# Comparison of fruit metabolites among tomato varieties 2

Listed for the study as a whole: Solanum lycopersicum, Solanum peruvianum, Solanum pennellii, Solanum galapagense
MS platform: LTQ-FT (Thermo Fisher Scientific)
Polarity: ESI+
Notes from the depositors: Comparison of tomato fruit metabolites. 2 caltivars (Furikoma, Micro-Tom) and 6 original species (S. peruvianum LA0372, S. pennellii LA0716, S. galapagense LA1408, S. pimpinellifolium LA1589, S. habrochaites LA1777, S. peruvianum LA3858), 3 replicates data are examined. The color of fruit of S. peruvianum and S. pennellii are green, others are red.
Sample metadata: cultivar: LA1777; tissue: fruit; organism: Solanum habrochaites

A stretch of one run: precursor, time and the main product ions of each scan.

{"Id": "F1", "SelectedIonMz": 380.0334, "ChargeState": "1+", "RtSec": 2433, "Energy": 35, "m_z": [311.976], "RelativeIntensity": [1000]}

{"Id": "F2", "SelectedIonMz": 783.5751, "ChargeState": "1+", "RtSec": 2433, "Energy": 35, "m_z": [353.217, 497.107, 502.383, 503.448, 520.318, 521.384, 522.777, 559.287, 587.597, 631.360, 714.584, 723.489, 726.923, 751.707], "RelativeIntensity": [161, 152, 908, 776, 1000, 395, 201, 96, 94, 253, 204, 113, 120, 303]}

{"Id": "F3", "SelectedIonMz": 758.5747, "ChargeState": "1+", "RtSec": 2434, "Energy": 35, "m_z": [478.501, 496.557, 500.222, 502.360, 510.701, 520.390, 573.619, 575.680, 725.518], "RelativeIntensity": [334, 161, 43, 1000, 154, 224, 153, 91, 424]}

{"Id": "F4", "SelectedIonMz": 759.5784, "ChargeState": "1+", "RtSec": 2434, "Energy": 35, "m_z": [342.239, 441.396, 472.053, 478.212, 479.270, 496.434, 497.495, 502.445, 503.551, 520.369, 521.390, 574.661, 576.349, 644.274], "RelativeIntensity": [72, 86, 176, 342, 287, 1000, 828, 874, 756, 89, 186, 311, 193, 303]}

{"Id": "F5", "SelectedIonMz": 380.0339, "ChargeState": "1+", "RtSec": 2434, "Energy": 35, "m_z": [311.941], "RelativeIntensity": [1000]}

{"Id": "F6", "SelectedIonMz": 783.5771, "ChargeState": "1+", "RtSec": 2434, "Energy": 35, "m_z": [452.901, 455.234, 502.406, 503.335, 505.554, 511.158, 520.428, 521.354, 559.252, 639.894, 671.150, 724.057, 739.412, 754.980], "RelativeIntensity": [75, 80, 1000, 783, 130, 73, 429, 340, 169, 93, 250, 83, 109, 147]}

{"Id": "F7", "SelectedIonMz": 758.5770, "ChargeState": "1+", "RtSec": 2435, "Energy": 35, "m_z": [277.821, 453.246, 456.226, 478.683, 490.976, 496.430, 502.315, 526.431, 599.220, 616.338, 659.457, 695.535, 713.515, 740.613], "RelativeIntensity": [80, 274, 40, 412, 33, 828, 1000, 109, 109, 68, 44, 97, 144, 217]}

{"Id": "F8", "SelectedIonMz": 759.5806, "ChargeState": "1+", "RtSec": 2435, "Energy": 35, "m_z": [313.102, 336.184, 422.098, 430.223, 455.279, 479.229, 496.658, 497.454, 502.506, 503.288, 520.084, 533.460, 574.581, 576.635], "RelativeIntensity": [282, 127, 65, 174, 120, 334, 688, 347, 1000, 492, 75, 89, 173, 85]}

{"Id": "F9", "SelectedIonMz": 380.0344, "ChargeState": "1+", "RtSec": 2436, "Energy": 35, "m_z": [311.913], "RelativeIntensity": [1000]}

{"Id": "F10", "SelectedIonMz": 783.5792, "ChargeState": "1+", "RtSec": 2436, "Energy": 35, "m_z": [365.074, 383.461, 502.507, 503.417, 520.389, 521.185, 547.348, 606.959, 642.312, 655.482, 708.264, 723.111, 724.398, 737.227], "RelativeIntensity": [117, 165, 1000, 593, 490, 439, 124, 145, 120, 274, 172, 118, 166, 131]}

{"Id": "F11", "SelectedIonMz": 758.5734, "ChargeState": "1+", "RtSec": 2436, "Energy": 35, "m_z": [349.433, 407.379, 422.257, 478.265, 496.526, 502.487, 505.112, 520.300, 546.341, 573.120, 575.639, 656.586, 739.737, 740.583], "RelativeIntensity": [153, 52, 214, 707, 535, 1000, 129, 145, 146, 81, 210, 129, 539, 170]}

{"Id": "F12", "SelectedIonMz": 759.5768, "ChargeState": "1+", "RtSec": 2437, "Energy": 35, "m_z": [342.364, 415.338, 455.311, 478.453, 496.392, 497.360, 502.259, 503.363, 520.242, 521.127, 521.760, 670.490, 735.134, 741.649], "RelativeIntensity": [60, 263, 72, 678, 975, 595, 1000, 111, 328, 52, 115, 384, 242, 90]}

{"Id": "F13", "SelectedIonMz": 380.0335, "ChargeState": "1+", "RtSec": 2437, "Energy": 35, "m_z": [311.959], "RelativeIntensity": [1000]}

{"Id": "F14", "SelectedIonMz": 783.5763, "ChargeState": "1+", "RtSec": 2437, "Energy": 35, "m_z": [502.439, 503.439, 520.221, 521.253, 571.460, 613.465, 621.890, 639.298, 707.814, 710.909, 723.468, 732.946, 765.396, 770.545], "RelativeIntensity": [454, 1000, 793, 494, 178, 92, 145, 75, 187, 167, 72, 64, 239, 204]}

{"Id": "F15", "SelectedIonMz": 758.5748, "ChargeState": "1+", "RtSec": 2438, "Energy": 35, "m_z": [223.268, 280.898, 386.118, 415.086, 469.970, 478.445, 496.208, 502.323, 505.301, 520.281, 573.484, 575.544, 617.584, 664.476], "RelativeIntensity": [24, 75, 96, 45, 161, 999, 1000, 597, 94, 55, 130, 166, 59, 29]}

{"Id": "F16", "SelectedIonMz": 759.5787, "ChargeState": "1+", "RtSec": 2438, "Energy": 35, "m_z": [478.471, 479.438, 496.378, 497.285, 502.245, 503.050, 520.284, 575.783, 576.593], "RelativeIntensity": [702, 70, 1000, 792, 989, 462, 201, 123, 267]}

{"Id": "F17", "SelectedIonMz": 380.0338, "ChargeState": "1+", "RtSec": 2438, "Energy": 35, "m_z": [311.934], "RelativeIntensity": [1000]}

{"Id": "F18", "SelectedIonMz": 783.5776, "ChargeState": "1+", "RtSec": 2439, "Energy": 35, "m_z": [437.387, 442.890, 502.450, 503.503, 504.447, 520.223, 521.445, 554.302, 613.436, 714.442, 723.908, 730.354, 765.094, 774.088], "RelativeIntensity": [251, 102, 1000, 571, 111, 634, 135, 440, 164, 238, 169, 104, 109, 138]}

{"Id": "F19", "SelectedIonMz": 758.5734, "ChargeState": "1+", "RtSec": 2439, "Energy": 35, "m_z": [284.113, 470.421, 478.376, 496.237, 502.334, 573.495, 616.188, 641.449], "RelativeIntensity": [124, 117, 582, 1000, 326, 190, 45, 99]}

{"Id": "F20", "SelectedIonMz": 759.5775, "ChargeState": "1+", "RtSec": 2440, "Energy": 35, "m_z": [370.755, 419.389, 423.001, 479.322, 483.227, 496.089, 497.366, 501.996, 502.794, 503.492, 574.226, 575.457, 576.434, 599.970], "RelativeIntensity": [146, 333, 462, 201, 264, 469, 393, 917, 622, 1000, 203, 420, 544, 220]}

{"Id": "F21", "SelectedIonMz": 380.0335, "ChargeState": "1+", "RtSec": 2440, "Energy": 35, "m_z": [311.962], "RelativeIntensity": [1000]}

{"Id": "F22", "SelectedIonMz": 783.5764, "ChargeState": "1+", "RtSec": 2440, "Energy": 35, "m_z": [331.354, 443.454, 459.559, 502.550, 503.505, 504.596, 520.491, 521.438, 599.365, 642.348, 685.564, 707.825, 709.433, 750.415], "RelativeIntensity": [102, 174, 78, 1000, 649, 216, 641, 244, 108, 367, 240, 163, 113, 95]}

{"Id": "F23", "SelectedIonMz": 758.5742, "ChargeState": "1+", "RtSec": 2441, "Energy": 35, "m_z": [249.270, 280.964, 319.043, 415.220, 443.407, 470.498, 478.362, 496.329, 500.333, 502.280, 519.969, 553.956, 573.620], "RelativeIntensity": [154, 117, 132, 71, 31, 56, 244, 668, 96, 1000, 311, 191, 105]}

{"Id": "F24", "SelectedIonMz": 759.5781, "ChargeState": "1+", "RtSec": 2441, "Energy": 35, "m_z": [478.333, 479.561, 480.335, 496.409, 497.248, 502.296, 503.412, 520.302, 521.481, 533.014, 575.144, 576.125, 576.949, 587.244], "RelativeIntensity": [517, 236, 95, 1000, 467, 800, 659, 218, 55, 100, 253, 89, 103, 204]}

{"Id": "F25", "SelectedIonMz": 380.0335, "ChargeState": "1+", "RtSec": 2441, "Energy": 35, "m_z": [311.932], "RelativeIntensity": [1000]}

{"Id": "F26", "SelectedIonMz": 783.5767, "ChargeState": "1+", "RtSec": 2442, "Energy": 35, "m_z": [373.417, 427.245, 502.362, 503.513, 520.418, 521.421, 558.733, 598.409, 599.578, 605.125, 642.568, 671.663, 681.465, 733.335], "RelativeIntensity": [109, 148, 844, 1000, 802, 184, 187, 62, 98, 53, 183, 126, 209, 68]}

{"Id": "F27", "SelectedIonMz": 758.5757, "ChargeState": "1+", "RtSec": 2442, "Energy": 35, "m_z": [478.471, 496.198, 502.279, 520.514, 573.515, 575.405, 599.279, 609.939, 740.025, 740.654], "RelativeIntensity": [733, 1000, 820, 78, 232, 77, 80, 134, 221, 180]}

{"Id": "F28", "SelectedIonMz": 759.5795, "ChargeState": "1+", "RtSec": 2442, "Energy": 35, "m_z": [455.430, 457.173, 478.498, 479.435, 480.226, 496.095, 497.289, 502.253, 503.373, 520.040, 521.838, 541.285, 574.476, 575.952], "RelativeIntensity": [434, 146, 957, 330, 409, 365, 319, 843, 899, 526, 505, 1000, 343, 277]}

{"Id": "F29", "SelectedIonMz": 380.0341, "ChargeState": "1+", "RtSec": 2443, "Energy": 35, "m_z": [311.920], "RelativeIntensity": [1000]}

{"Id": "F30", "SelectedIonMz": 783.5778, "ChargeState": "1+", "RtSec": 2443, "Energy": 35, "m_z": [250.837, 252.269, 447.275, 502.308, 503.127, 504.436, 521.337, 576.757, 598.702, 599.427, 600.268, 660.012, 707.758, 724.379], "RelativeIntensity": [208, 399, 145, 1000, 549, 182, 806, 284, 215, 209, 428, 275, 366, 235]}

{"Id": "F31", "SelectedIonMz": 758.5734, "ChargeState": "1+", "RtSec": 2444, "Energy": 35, "m_z": [453.068, 478.373, 496.485, 502.312, 573.468, 575.671, 740.110], "RelativeIntensity": [49, 826, 1000, 625, 134, 66, 55]}

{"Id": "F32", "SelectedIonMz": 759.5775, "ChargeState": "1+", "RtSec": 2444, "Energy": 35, "m_z": [478.175, 497.388, 502.380, 503.361, 520.926, 547.424, 573.391, 576.576, 617.104, 707.242, 717.763, 723.605], "RelativeIntensity": [508, 665, 194, 274, 334, 332, 149, 436, 339, 546, 1000, 942]}

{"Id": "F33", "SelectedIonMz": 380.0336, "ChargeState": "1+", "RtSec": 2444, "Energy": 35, "m_z": [311.942], "RelativeIntensity": [1000]}

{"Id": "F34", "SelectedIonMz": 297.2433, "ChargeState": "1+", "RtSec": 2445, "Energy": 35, "m_z": [95.103, 121.161, 147.104, 151.083, 165.130, 179.192, 187.200, 197.045, 205.183, 209.193, 223.218, 243.291, 261.302, 279.314], "RelativeIntensity": [49, 43, 44, 38, 113, 108, 29, 24, 36, 40, 71, 219, 355, 1000]}

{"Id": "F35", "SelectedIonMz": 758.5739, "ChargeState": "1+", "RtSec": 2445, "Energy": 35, "m_z": [287.350, 429.218, 443.056, 478.468, 495.788, 496.442, 502.263, 520.304, 573.320, 575.544, 603.655, 642.239, 660.708, 733.282], "RelativeIntensity": [21, 23, 84, 362, 275, 642, 1000, 184, 243, 21, 134, 21, 116, 169]}

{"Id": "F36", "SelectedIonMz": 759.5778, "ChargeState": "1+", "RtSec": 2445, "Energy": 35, "m_z": [281.241, 478.407, 479.288, 481.314, 496.509, 497.528, 502.342, 503.249, 520.399, 576.252, 609.621, 685.448, 723.254], "RelativeIntensity": [69, 450, 213, 104, 948, 876, 1000, 766, 120, 38, 128, 224, 156]}

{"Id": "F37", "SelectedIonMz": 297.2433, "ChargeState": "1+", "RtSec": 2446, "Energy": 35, "m_z": [99.120, 109.125, 147.135, 151.063, 161.109, 163.155, 165.186, 179.116, 195.186, 197.165, 223.209, 243.229, 261.291, 279.243], "RelativeIntensity": [32, 39, 48, 53, 55, 36, 116, 135, 36, 34, 60, 209, 361, 1000]}

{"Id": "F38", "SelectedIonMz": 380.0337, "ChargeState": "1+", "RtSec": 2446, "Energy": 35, "m_z": [311.940], "RelativeIntensity": [1000]}

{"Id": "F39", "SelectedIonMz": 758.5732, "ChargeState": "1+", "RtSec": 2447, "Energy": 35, "m_z": [478.286, 494.409, 496.114, 496.746, 502.407, 503.036, 520.484, 573.232, 575.392, 584.894, 657.444], "RelativeIntensity": [338, 33, 199, 291, 1000, 28, 25, 124, 61, 155, 67]}

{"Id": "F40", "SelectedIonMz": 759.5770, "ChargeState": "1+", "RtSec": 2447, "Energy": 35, "m_z": [422.020, 478.495, 479.323, 496.332, 497.221, 502.574, 503.384, 520.367, 551.493, 553.465, 575.066, 741.921], "RelativeIntensity": [116, 432, 51, 1000, 309, 720, 582, 141, 140, 47, 30, 96]}

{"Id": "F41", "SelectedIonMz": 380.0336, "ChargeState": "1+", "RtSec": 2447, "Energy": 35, "m_z": [311.925], "RelativeIntensity": [1000]}

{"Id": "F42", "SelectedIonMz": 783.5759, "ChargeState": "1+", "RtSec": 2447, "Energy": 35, "m_z": [245.310, 478.218, 500.135, 502.438, 503.366, 520.399, 521.361, 523.555, 621.350, 704.192, 724.113, 747.141, 750.877, 765.461], "RelativeIntensity": [121, 93, 127, 1000, 628, 423, 316, 158, 99, 184, 360, 117, 205, 150]}

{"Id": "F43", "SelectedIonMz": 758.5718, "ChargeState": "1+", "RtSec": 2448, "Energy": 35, "m_z": [239.050, 478.492, 480.504, 496.401, 502.245, 520.622, 554.355, 573.293, 575.415, 582.360, 715.157, 740.285], "RelativeIntensity": [63, 524, 281, 1000, 289, 166, 118, 230, 68, 183, 40, 192]}

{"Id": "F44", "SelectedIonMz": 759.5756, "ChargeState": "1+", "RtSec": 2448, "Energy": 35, "m_z": [444.285, 478.297, 479.347, 492.880, 496.497, 497.361, 502.404, 503.333, 595.294, 625.908, 734.956], "RelativeIntensity": [53, 188, 336, 71, 374, 213, 1000, 255, 96, 93, 197]}

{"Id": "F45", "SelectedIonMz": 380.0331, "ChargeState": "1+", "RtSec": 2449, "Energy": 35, "m_z": [311.946], "RelativeIntensity": [1000]}

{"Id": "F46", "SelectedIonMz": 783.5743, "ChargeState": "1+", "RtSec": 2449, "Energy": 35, "m_z": [280.270, 443.435, 453.371, 502.435, 503.407, 520.528, 521.569, 537.083, 554.092, 559.531, 591.690, 649.306, 709.715, 765.158], "RelativeIntensity": [153, 421, 666, 1000, 791, 725, 398, 476, 389, 393, 363, 205, 205, 155]}

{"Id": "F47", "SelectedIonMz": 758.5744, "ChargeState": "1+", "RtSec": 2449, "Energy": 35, "m_z": [478.189, 496.575, 502.235, 502.863, 535.184, 575.505, 617.483], "RelativeIntensity": [331, 1000, 455, 191, 95, 148, 38]}

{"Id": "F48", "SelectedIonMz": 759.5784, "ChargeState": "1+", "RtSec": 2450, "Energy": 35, "m_z": [478.425, 479.780, 496.414, 497.294, 502.743, 503.510, 553.944, 575.483, 618.467, 703.294, 729.118], "RelativeIntensity": [88, 117, 31, 867, 1000, 29, 354, 40, 43, 193, 47]}

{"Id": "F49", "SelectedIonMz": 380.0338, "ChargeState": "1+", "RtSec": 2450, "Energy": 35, "m_z": [311.956], "RelativeIntensity": [1000]}

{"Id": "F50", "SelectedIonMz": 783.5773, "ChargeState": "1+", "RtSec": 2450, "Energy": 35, "m_z": [345.275, 453.367, 454.746, 502.360, 503.421, 520.258, 521.046, 598.521, 642.658, 723.159, 724.186, 724.825, 751.523, 752.437], "RelativeIntensity": [199, 246, 109, 836, 1000, 535, 191, 175, 172, 313, 161, 138, 121, 163]}

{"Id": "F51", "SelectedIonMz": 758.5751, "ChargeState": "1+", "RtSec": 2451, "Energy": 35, "m_z": [478.241, 496.405, 502.431, 520.315, 531.102, 575.715, 734.574, 739.318, 740.638], "RelativeIntensity": [451, 271, 1000, 389, 291, 81, 68, 37, 152]}

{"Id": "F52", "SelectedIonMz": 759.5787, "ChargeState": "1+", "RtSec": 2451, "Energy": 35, "m_z": [478.323, 479.353, 496.319, 497.310, 502.382, 503.415, 520.488, 533.821, 575.577, 576.587, 735.052, 736.395], "RelativeIntensity": [387, 635, 663, 291, 1000, 746, 81, 59, 282, 100, 253, 188]}

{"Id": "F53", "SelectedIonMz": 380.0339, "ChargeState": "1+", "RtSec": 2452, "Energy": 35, "m_z": [311.915], "RelativeIntensity": [1000]}

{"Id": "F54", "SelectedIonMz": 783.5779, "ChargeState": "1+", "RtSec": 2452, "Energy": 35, "m_z": [387.279, 467.395, 500.490, 503.559, 520.537, 521.406, 522.394, 600.493, 631.742, 642.555, 727.720, 759.794, 765.226, 774.038], "RelativeIntensity": [136, 233, 208, 620, 1000, 595, 184, 154, 120, 196, 156, 319, 313, 398]}

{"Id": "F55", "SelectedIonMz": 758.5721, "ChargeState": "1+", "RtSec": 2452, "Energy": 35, "m_z": [478.280, 496.662, 502.374, 573.527, 575.658, 655.387, 740.045, 749.274], "RelativeIntensity": [180, 82, 1000, 205, 375, 114, 320, 344]}

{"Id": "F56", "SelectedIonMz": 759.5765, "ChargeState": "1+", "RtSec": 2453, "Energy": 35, "m_z": [341.995, 478.497, 479.516, 496.132, 497.477, 502.421, 503.687, 520.487, 522.425, 575.344, 576.419, 590.687, 741.962, 750.358], "RelativeIntensity": [53, 412, 443, 1000, 437, 824, 997, 49, 348, 189, 70, 56, 109, 291]}

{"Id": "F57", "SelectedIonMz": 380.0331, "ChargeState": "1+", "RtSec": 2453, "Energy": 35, "m_z": [311.961], "RelativeIntensity": [1000]}

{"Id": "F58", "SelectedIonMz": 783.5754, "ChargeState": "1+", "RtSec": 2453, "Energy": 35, "m_z": [502.427, 503.520, 504.392, 520.225, 521.331, 599.625, 600.490, 610.196, 630.377, 642.437, 654.595, 701.372, 723.439, 766.006], "RelativeIntensity": [1000, 421, 466, 165, 339, 72, 135, 129, 58, 88, 109, 233, 109, 46]}

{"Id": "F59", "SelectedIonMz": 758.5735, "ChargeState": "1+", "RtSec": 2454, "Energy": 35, "m_z": [341.319, 478.438, 496.389, 502.434, 520.288, 573.469, 575.694, 718.997], "RelativeIntensity": [112, 276, 1000, 470, 165, 269, 87, 110]}

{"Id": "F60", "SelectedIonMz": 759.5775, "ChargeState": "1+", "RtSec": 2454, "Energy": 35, "m_z": [478.401, 479.381, 481.506, 496.343, 497.245, 501.229, 502.243, 503.320, 533.508, 575.466, 576.475, 674.627, 690.316, 740.390], "RelativeIntensity": [708, 141, 345, 587, 1000, 137, 541, 466, 157, 266, 572, 239, 129, 183]}

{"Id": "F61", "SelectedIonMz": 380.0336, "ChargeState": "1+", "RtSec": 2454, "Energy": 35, "m_z": [311.966], "RelativeIntensity": [1000]}

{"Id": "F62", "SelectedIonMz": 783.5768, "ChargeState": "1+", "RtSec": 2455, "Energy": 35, "m_z": [273.299, 408.378, 419.250, 444.171, 502.316, 503.454, 504.320, 520.248, 521.396, 543.919, 558.706, 598.530, 600.600, 724.372], "RelativeIntensity": [61, 68, 78, 60, 264, 1000, 202, 70, 897, 67, 187, 85, 71, 96]}

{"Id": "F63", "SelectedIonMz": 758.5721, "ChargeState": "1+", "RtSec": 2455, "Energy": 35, "m_z": [320.715, 478.125, 496.362, 498.102, 502.410, 516.759, 575.667, 659.708, 663.799, 740.140], "RelativeIntensity": [82, 404, 1000, 676, 809, 53, 265, 190, 96, 174]}

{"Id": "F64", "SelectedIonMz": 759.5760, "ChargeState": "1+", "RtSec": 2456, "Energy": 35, "m_z": [376.241, 422.414, 478.160, 496.955, 497.556, 502.474, 503.273, 521.332, 529.325, 561.387, 574.719, 576.461, 618.669, 714.313], "RelativeIntensity": [192, 149, 455, 919, 720, 219, 1000, 182, 243, 255, 310, 335, 378, 215]}

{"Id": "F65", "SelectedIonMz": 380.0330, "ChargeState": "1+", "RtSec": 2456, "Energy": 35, "m_z": [311.080, 311.987], "RelativeIntensity": [33, 1000]}

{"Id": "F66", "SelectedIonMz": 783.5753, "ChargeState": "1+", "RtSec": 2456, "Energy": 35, "m_z": [426.040, 502.363, 503.298, 520.264, 521.380, 562.479, 572.178, 599.885, 621.477, 640.584, 681.591, 722.622, 724.058, 765.305], "RelativeIntensity": [55, 1000, 843, 320, 461, 51, 88, 158, 68, 124, 76, 73, 296, 58]}

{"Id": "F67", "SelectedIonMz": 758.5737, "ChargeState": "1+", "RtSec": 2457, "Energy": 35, "m_z": [422.250, 443.326, 478.415, 496.277, 502.365, 520.361, 573.357, 575.541], "RelativeIntensity": [99, 93, 179, 73, 1000, 367, 124, 112]}

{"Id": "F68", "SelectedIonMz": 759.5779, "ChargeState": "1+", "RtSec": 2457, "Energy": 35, "m_z": [339.956, 373.808, 420.023, 455.269, 479.279, 496.343, 497.243, 502.299, 503.431, 520.216, 561.868, 728.126], "RelativeIntensity": [488, 228, 57, 215, 809, 1000, 877, 676, 302, 83, 813, 70]}

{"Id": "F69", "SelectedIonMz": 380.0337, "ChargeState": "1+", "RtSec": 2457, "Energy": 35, "m_z": [311.977], "RelativeIntensity": [1000]}

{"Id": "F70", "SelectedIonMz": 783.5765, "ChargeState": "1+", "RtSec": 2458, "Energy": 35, "m_z": [477.089, 478.441, 502.248, 503.607, 505.107, 518.450, 521.346, 529.322, 553.869, 571.463, 671.585, 723.232, 724.003, 732.894], "RelativeIntensity": [200, 246, 1000, 365, 311, 195, 425, 172, 541, 198, 285, 373, 188, 266]}

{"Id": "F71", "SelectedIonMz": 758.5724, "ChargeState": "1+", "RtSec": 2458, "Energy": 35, "m_z": [252.289, 422.188, 478.461, 496.267, 502.330, 520.351, 560.510, 573.009, 575.716], "RelativeIntensity": [57, 56, 254, 1000, 877, 153, 155, 77, 79]}

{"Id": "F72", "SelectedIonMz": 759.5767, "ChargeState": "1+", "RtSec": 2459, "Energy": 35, "m_z": [478.376, 479.410, 496.417, 497.218, 497.852, 502.345, 503.322, 520.372, 521.210, 576.335, 634.234, 713.328, 739.319, 741.442], "RelativeIntensity": [258, 41, 116, 353, 92, 1000, 385, 79, 98, 134, 77, 45, 163, 196]}

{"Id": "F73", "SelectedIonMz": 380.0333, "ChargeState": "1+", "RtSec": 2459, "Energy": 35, "m_z": [311.972], "RelativeIntensity": [1000]}

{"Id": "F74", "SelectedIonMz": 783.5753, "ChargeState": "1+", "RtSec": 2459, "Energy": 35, "m_z": [444.101, 501.319, 502.317, 503.404, 520.433, 521.479, 542.014, 542.925, 576.545, 600.026, 603.493, 670.602, 692.588, 695.484], "RelativeIntensity": [175, 100, 1000, 554, 179, 324, 307, 105, 207, 115, 201, 120, 503, 164]}

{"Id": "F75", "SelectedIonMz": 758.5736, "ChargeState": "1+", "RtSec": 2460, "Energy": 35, "m_z": [283.282, 329.241, 364.335, 478.452, 494.439, 496.433, 502.352, 573.485, 574.738], "RelativeIntensity": [43, 35, 30, 531, 79, 1000, 597, 131, 66]}

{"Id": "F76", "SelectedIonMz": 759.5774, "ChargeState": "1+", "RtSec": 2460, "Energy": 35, "m_z": [420.342, 455.399, 478.413, 479.124, 487.294, 496.178, 497.446, 502.358, 503.317, 521.191, 573.770, 575.375, 576.330, 747.839], "RelativeIntensity": [264, 147, 978, 549, 237, 316, 449, 846, 1000, 269, 225, 122, 721, 337]}

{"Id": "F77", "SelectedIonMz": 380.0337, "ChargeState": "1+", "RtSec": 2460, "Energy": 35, "m_z": [311.911], "RelativeIntensity": [1000]}

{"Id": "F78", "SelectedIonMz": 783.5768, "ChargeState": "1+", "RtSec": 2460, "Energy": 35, "m_z": [478.660, 480.445, 502.487, 503.416, 511.190, 520.353, 521.082, 597.993, 600.506, 642.472, 700.776, 724.506, 751.982, 765.639], "RelativeIntensity": [123, 81, 723, 873, 85, 1000, 101, 82, 106, 100, 97, 203, 114, 150]}

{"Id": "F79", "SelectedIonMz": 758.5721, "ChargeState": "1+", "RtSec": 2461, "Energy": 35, "m_z": [415.320, 446.393, 478.233, 478.860, 496.266, 502.426, 543.292, 575.607, 697.109, 739.528], "RelativeIntensity": [368, 256, 189, 117, 1000, 677, 291, 201, 301, 328]}

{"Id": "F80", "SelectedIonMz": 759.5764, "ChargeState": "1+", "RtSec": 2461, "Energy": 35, "m_z": [236.180, 323.890, 454.757, 478.507, 479.416, 496.542, 502.260, 503.270, 521.216, 576.250, 583.390, 585.490, 629.867, 734.757], "RelativeIntensity": [35, 135, 117, 245, 103, 748, 1000, 548, 239, 734, 258, 221, 97, 168]}

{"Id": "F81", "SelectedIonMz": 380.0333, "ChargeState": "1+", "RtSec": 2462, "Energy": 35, "m_z": [311.973], "RelativeIntensity": [1000]}

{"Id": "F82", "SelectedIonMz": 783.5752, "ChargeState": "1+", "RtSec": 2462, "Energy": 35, "m_z": [319.301, 502.473, 503.476, 520.445, 521.255, 527.099, 557.788, 558.645, 600.180, 695.617, 723.153, 724.162, 737.567, 764.767], "RelativeIntensity": [295, 1000, 857, 360, 342, 96, 85, 321, 272, 205, 348, 716, 83, 276]}

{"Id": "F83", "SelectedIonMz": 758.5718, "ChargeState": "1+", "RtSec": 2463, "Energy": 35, "m_z": [478.515, 496.292, 502.360, 543.347, 573.747, 657.273, 663.995], "RelativeIntensity": [611, 447, 1000, 88, 64, 81, 502]}

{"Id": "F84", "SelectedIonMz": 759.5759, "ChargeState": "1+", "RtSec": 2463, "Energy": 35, "m_z": [281.240, 393.004, 477.805, 478.494, 479.420, 496.584, 497.374, 501.860, 502.516, 503.466, 557.219, 576.729, 648.019, 700.682], "RelativeIntensity": [146, 105, 100, 1000, 720, 738, 571, 201, 482, 409, 228, 378, 300, 196]}

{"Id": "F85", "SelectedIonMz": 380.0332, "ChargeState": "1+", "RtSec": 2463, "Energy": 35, "m_z": [311.913], "RelativeIntensity": [1000]}

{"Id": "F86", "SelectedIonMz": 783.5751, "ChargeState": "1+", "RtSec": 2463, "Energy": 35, "m_z": [502.528, 503.330, 518.446, 520.253, 521.455, 527.316, 547.116, 599.391, 642.495, 655.052, 737.324, 741.854, 750.006, 765.261], "RelativeIntensity": [1000, 428, 155, 506, 349, 130, 139, 181, 453, 159, 125, 95, 88, 158]}

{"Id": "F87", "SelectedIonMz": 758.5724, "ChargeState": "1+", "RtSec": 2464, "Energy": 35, "m_z": [294.836, 466.332, 478.283, 496.248, 502.421, 673.086], "RelativeIntensity": [59, 79, 356, 1000, 864, 39]}

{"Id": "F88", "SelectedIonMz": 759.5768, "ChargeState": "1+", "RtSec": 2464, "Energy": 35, "m_z": [419.148, 433.208, 478.539, 479.496, 496.350, 497.432, 502.518, 503.355, 518.591, 575.323, 576.699], "RelativeIntensity": [482, 280, 381, 555, 697, 551, 632, 1000, 263, 233, 755]}

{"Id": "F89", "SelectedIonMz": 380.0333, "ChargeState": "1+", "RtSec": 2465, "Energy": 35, "m_z": [311.908], "RelativeIntensity": [1000]}

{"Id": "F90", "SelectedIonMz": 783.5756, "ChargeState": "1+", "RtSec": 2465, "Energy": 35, "m_z": [319.249, 501.247, 502.397, 503.453, 504.542, 520.438, 521.332, 523.693, 538.434, 600.659, 642.431, 655.070, 723.022, 755.869], "RelativeIntensity": [174, 151, 1000, 982, 146, 588, 249, 148, 148, 323, 256, 168, 211, 406]}

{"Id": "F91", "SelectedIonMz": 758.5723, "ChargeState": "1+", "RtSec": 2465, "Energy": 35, "m_z": [371.079, 478.260, 496.431, 502.267, 520.119, 556.262, 573.678, 575.611, 740.309], "RelativeIntensity": [147, 467, 730, 1000, 171, 130, 299, 201, 32]}
